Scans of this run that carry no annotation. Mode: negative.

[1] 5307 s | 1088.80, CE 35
# main peaks [>25%]
1071.11 1062.39 1051.34 1043.80 1043.16 1025.62 1015.43 776.59 579.50
# other peaks [<25%]
1071.88 970.92 759.43 758.53

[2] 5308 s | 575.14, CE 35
# main peaks [>25%]
531.12
# other peaks [<25%]
566.27 556.41 537.97 501.19 478.35 457.19

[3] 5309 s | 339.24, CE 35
# main peaks [>25%]
323.38 321.29
# other peaks [<25%]
295.04 293.13 183.07

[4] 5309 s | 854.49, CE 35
# main peaks [>25%]
809.56 808.64
# other peaks [<25%]
837.35 832.00 823.01 811.74 811.06 798.36 796.14 792.56 776.47 773.14 771.01 765.22 759.54 758.74 698.11 587.91 558.36 556.16 555.12 525.06 524.11 479.39 478.39 240.11

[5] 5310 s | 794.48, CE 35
# main peaks [>25%]
777.20 749.58 748.74
# other peaks [<25%]
785.86 773.15 757.73 751.15 738.87 731.03 709.54 628.92 465.54 436.13 396.15 249.11

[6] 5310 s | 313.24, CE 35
# main peaks [>25%]
295.05 253.32
# other peaks [<25%]
312.87 295.96 269.35 267.29 256.29 251.35 241.21 213.33 199.30 197.17

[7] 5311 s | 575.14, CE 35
# main peaks [>25%]
531.16
# other peaks [<25%]
557.17 556.30 529.59 528.22 501.27 478.23 243.95 243.19

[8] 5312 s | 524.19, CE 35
# main peaks [>25%]
478.37
# other peaks [<25%]
516.10 508.30 506.09 488.00 480.37

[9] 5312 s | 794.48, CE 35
# main peaks [>25%]
750.53 749.55
# other peaks [<25%]
778.26 760.58 748.63 733.53 731.21 728.41 693.69 682.05 655.50 643.31 593.56 553.91 497.20 496.41 482.37 429.02

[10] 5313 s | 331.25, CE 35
# main peaks [>25%]
313.15
# other peaks [<25%]
309.79 301.29 298.30 295.39 287.84 287.09 285.00 269.31 268.14 251.24 235.00

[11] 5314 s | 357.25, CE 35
# main peaks [>25%]
339.22
# other peaks [<25%]
341.34 323.33 313.24 311.02 299.28 271.20

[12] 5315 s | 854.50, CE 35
# main peaks [>25%]
808.44
# other peaks [<25%]
854.53 836.45 826.76 823.44 821.89 819.01 818.18 786.52 758.44 740.59 635.17 600.14 555.31 554.52 524.31 506.15 501.52 490.03 478.38

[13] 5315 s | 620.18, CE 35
# main peaks [>25%]
574.28
# other peaks [<25%]
602.44 601.76 584.59 583.96 556.00 524.42 506.30 289.99 243.93

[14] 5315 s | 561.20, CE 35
# main peaks [>25%]
543.25 515.46 514.67
# other peaks [<25%]
542.29 538.33 533.30 526.42 524.96 523.23 519.66 516.89 503.80 500.98 493.24 460.82 432.07 411.38 338.73 336.36 296.45 293.06 271.28 255.42 248.73

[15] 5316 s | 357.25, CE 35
# main peaks [>25%]
341.34 339.33
# other peaks [<25%]
323.46 313.18 299.27 285.22

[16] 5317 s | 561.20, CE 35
# main peaks [>25%]
543.25 516.35 515.25 514.27
# other peaks [<25%]
551.19 539.14 537.44 525.34 524.71 517.51 502.99 487.32 465.45 463.99 433.45 422.78 359.03 260.91 259.23 257.11

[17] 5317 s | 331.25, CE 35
# main peaks [>25%]
313.35 312.48
# other peaks [<25%]
311.32 303.17 299.13 290.12 287.96 286.98 285.22 275.03 271.37 269.30 251.32 237.22 160.95

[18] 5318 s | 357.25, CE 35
# main peaks [>25%]
341.41
# other peaks [<25%]
343.24 340.74

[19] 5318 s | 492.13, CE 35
# main peaks [>25%]
456.22 455.15 454.23
# other peaks [<25%]
474.46 473.47 447.36 446.19 445.40 443.05 438.47

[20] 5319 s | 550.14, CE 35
# main peaks [>25%]
514.07 454.20 219.89
# other peaks [<25%]
542.13 532.59 531.52 506.33 505.37 504.02 201.94

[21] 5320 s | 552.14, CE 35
# main peaks [>25%]
506.18 456.27 455.33 221.87 219.88
# other peaks [<25%]
544.39 543.23 542.24 534.42 533.66 529.58 524.25 516.22 515.46 514.29 508.33 507.29 498.30 495.16 494.05 489.47 488.41 477.41 454.35 355.94 220.72 203.70 201.92

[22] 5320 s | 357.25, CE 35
# main peaks [>25%]
339.38
# other peaks [<25%]
341.32 323.33 321.15 313.23 299.21 297.17 285.28 257.34 241.31

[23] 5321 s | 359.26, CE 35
# main peaks [>25%]
341.28
# other peaks [<25%]
343.28

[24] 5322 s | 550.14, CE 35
# main peaks [>25%]
454.28 219.90
# other peaks [<25%]
531.93 514.27 503.96 201.85

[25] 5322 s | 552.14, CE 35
# main peaks [>25%]
534.48 516.26 456.34 455.18 221.91 219.93
# other peaks [<25%]
552.23 543.15 537.28 533.51 515.20 514.16 508.27 507.27 506.27 505.49 488.20 479.22 454.25 404.82 203.89 201.75

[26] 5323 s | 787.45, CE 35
# main peaks [>25%]
456.24
# other peaks [<25%]
773.65 769.69 763.91 751.65 750.64 749.70 748.61 741.27 728.59 457.31 455.56 454.15

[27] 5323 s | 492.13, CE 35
# main peaks [>25%]
456.23 455.17 454.21
# other peaks [<25%]
476.71 474.43 473.73 450.19 448.08 446.14 445.36

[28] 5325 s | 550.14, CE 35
# main peaks [>25%]
514.31 454.29 219.89
# other peaks [<25%]
532.12 504.46 503.52 201.93

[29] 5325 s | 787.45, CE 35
# main peaks [>25%]
457.31 456.11
# other peaks [<25%]
768.53 764.48 751.63 750.78 749.45 748.53 740.81 712.00 474.45 454.39

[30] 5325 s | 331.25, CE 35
# main peaks [>25%]
313.30 312.48
# other peaks [<25%]
302.92 295.41 287.04 285.21 282.38 271.51 269.38 197.24 158.82

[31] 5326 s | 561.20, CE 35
# main peaks [>25%]
543.28 515.24 514.52
# other peaks [<25%]
553.16 552.56 542.31 517.34 488.07 481.73 472.24 466.85 464.85 393.05 277.32 229.86

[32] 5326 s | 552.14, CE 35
# main peaks [>25%]
534.42 533.56 516.44 506.23 456.28 221.88
# other peaks [<25%]
542.67 538.08 537.26 535.34 530.75 515.66 514.34 509.46 508.26 507.32 489.76 479.37 462.10 455.17 454.06 448.02 407.94 369.10 220.79 219.80 203.86 201.96 166.91

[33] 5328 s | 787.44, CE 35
# main peaks [>25%]
457.26 456.23
# other peaks [<25%]
769.14 751.54 750.63 749.63 748.49 741.39 740.38 519.33 455.13 454.35 441.29

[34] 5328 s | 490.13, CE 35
# main peaks [>25%]
454.19
# other peaks [<25%]
472.18 471.37 446.05 444.17 443.28

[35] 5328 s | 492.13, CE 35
# main peaks [>25%]
474.17 456.23 454.17
# other peaks [<25%]
475.36 473.33 463.89 462.26 455.30 449.47 448.30 447.07 445.98

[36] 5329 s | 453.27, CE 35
# main peaks [>25%]
407.46
# other peaks [<25%]
436.09 434.97 406.80 200.92

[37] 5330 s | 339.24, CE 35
# main peaks [>25%]
323.27 321.27
# other peaks [<25%]
322.02 295.44 277.24 182.99

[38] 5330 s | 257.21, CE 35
# main peaks [>25%]
239.19 221.09 211.26
# other peaks [<25%]
241.21 229.23 213.13 209.08 195.15 168.96

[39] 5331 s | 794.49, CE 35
# main peaks [>25%]
748.45
# other peaks [<25%]
777.17 776.24 495.35

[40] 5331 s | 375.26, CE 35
# main peaks [>25%]
357.03 343.45
# other peaks [<25%]
358.04 340.13 339.25 333.03 332.27 331.16 328.96 328.10 315.24 295.32 291.15 286.94 253.34 206.10

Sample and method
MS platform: LTQ-FT (Thermo Fisher Scientific)
This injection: blank or medium control
Project: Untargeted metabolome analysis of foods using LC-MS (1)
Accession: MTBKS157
